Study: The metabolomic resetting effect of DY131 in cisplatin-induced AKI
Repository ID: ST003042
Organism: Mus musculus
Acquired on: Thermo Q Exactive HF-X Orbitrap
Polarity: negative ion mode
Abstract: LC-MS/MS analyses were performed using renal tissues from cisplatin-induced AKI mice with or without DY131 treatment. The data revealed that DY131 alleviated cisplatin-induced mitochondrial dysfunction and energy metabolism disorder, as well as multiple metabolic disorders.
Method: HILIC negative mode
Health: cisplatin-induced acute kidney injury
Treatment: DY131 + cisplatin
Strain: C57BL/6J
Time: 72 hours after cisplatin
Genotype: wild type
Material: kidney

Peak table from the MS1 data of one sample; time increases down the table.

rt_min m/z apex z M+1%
8.76 236.902 6.2e4 - -
8.76 296.869 1.7e4 - -
8.76 171.910 1.4e4 - -
8.78 146.045 2.8e4 - -
8.78 197.894 2.5e4 - -
8.78 197.117 9.7e3 - -
8.79 185.081 2.2e4 - -
8.79 356.862 1.7e4 - -
8.79 240.870 1.4e4 - -
8.81 210.972 5.9e4 - -
8.81 270.939 5.4e4 - -
8.81 160.039 1.8e4 - -
8.81 269.942 1.6e4 - -
8.83 228.920 1.4e5 - -
8.83 430.002 1.0e5 - -
8.83 209.975 1.7e4 - -
8.83 365.930 1.6e4 - -
8.84 366.926 4.4e4 - -
8.86 274.872 6.3e4 - -
8.86 330.996 6.0e4 - -
8.86 90.991 2.3e4 - -
8.86 269.212 1.4e4 - -
8.86 348.902 1.3e4 - -
8.89 248.983 1.4e4 - -
8.91 241.059 1.4e4 - -
8.92 289.949 3.4e4 - -
8.94 106.040 1.0e4 - -
8.95 171.909 1.3e4 - -
8.97 282.975 2.2e4 - -
8.97 211.081 1.1e4 - -
8.99 90.026 6.3e4 - -
8.99 123.055 2.0e4 - -
8.99 202.025 1.7e4 - -
9.00 298.156 1.2e4 - -
9.02 311.856 2.9e4 - -
9.02 227.201 1.1e4 - -
9.03 172.097 1.9e4 - -
9.03 153.029 1.4e4 - -
9.05 290.946 2.1e4 - -
9.05 160.039 1.6e4 - -
9.06 98.955 4.3e4 - -
9.08 350.860 1.5e4 - -
9.08 186.113 1.4e4 - -
9.08 181.946 7.9e3 - -
9.10 100.003 3.7e4 - -
9.10 336.887 2.5e4 - -
9.10 276.895 2.1e4 - -
9.10 199.133 1.6e4 - -
9.10 181.050 1.5e4 - -
9.10 241.217 1.0e4 - -
9.14 116.034 6.9e4 - -
9.14 85.028 4.4e4 - -
9.19 408.974 1.3e4 - -
9.21 310.855 3.9e4 - -
9.21 190.017 2.1e4 - -
9.21 240.870 1.7e4 - -
9.21 214.941 1.2e4 - -
9.22 112.039 7.7e4 - -
9.22 312.855 5.4e4 - -
9.22 309.856 4.2e4 - -
9.22 270.925 2.3e4 - -
9.22 233.154 2.1e4 - -
9.22 258.950 2.0e4 - -
9.22 86.023 2.0e4 - -
9.22 238.870 1.6e4 - -
9.24 202.025 1.7e4 - -
9.26 252.924 1.8e5 - -
9.26 234.913 1.1e5 - -
9.26 91.029 2.1e4 - -
9.26 172.097 1.9e4 - -
9.27 306.856 3.3e4 - -
9.27 126.902 2.1e4 - -
9.27 294.880 1.8e4 - -
9.27 298.931 1.4e4 - -
9.29 367.926 8.7e3 - -
9.30 116.070 8.5e4 - -
9.30 74.024 2.4e4 - -
9.30 308.855 2.1e4 - -
9.30 171.909 1.7e4 - -
9.30 76.969 1.2e4 - -
9.30 339.200 1.1e4 - -
9.32 305.000 1.8e4 - -
9.32 390.833 1.2e4 - -
9.34 127.896 1.4e4 - -
9.34 183.004 1.3e4 - -
9.35 116.034 7.8e4 - -
9.35 159.065 3.4e4 - -
9.35 236.105 1.1e4 - -
9.37 75.007 1.1e5 - -
9.37 123.055 2.8e4 - -
9.37 104.042 2.3e4 - -
9.37 182.996 1.5e4 - -
9.40 153.029 1.7e4 - -
9.40 180.041 1.3e4 - -
9.42 169.086 1.7e4 - -
9.42 249.152 1.5e4 - -
9.42 212.092 1.1e4 - -
9.43 221.066 3.3e4 - -
9.45 129.055 8.4e4 - -
9.45 110.024 6.5e4 - -
